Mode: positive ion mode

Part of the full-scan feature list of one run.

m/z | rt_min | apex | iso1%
154.968 | 17.85 | 2.2e2 | -
125.965 | 17.85 | 1.6e2 | -
271.891 | 17.85 | 8.1e1 | -
126.969 | 17.85 | 6.4e1 | -
276.885 | 17.85 | 5.5e1 | -
155.970 | 17.85 | 4.6e1 | -
140.953 | 17.87 | 2.7e2 | -
108.962 | 17.87 | 1.1e2 | -
144.981 | 17.87 | 8.7e1 | -
158.003 | 17.89 | 3.9e1 | -
225.888 | 17.91 | 2.9e1 | -
185.984 | 17.92 | 7.9e1 | -
260.872 | 17.92 | 7.2e1 | -
241.882 | 17.92 | 5.5e1 | -
136.460 | 17.92 | 5.3e1 | -
318.794 | 17.92 | 3.2e1 | -
141.956 | 17.94 | 8.3e2 | -
258.878 | 17.94 | 2.0e2 | -
408.782 | 17.94 | 1.7e2 | -
142.963 | 17.94 | 1.2e2 | -
117.936 | 17.94 | 1.0e2 | -
111.970 | 17.94 | 8.0e1 | -
363.789 | 17.94 | 5.8e1 | -
109.968 | 17.94 | 4.7e1 | -
293.864 | 17.94 | 2.9e1 | -
425.790 | 17.94 | 2.7e1 | -
113.961 | 17.96 | 6.8e2 | -
114.968 | 17.96 | 1.7e2 | -
275.887 | 17.96 | 9.0e1 | -
494.798 | 17.96 | 6.4e1 | -
126.966 | 17.96 | 4.3e1 | -
454.773 | 17.96 | 3.7e1 | -
147.958 | 17.96 | 3.3e1 | -
671.592 | 17.96 | 2.7e1 | -
158.959 | 17.97 | 6.7e2 | -
246.860 | 17.97 | 2.0e2 | -
112.957 | 17.97 | 1.8e2 | -
263.863 | 17.97 | 9.4e1 | -
156.967 | 17.97 | 6.7e1 | -
480.696 | 17.97 | 6.0e1 | -
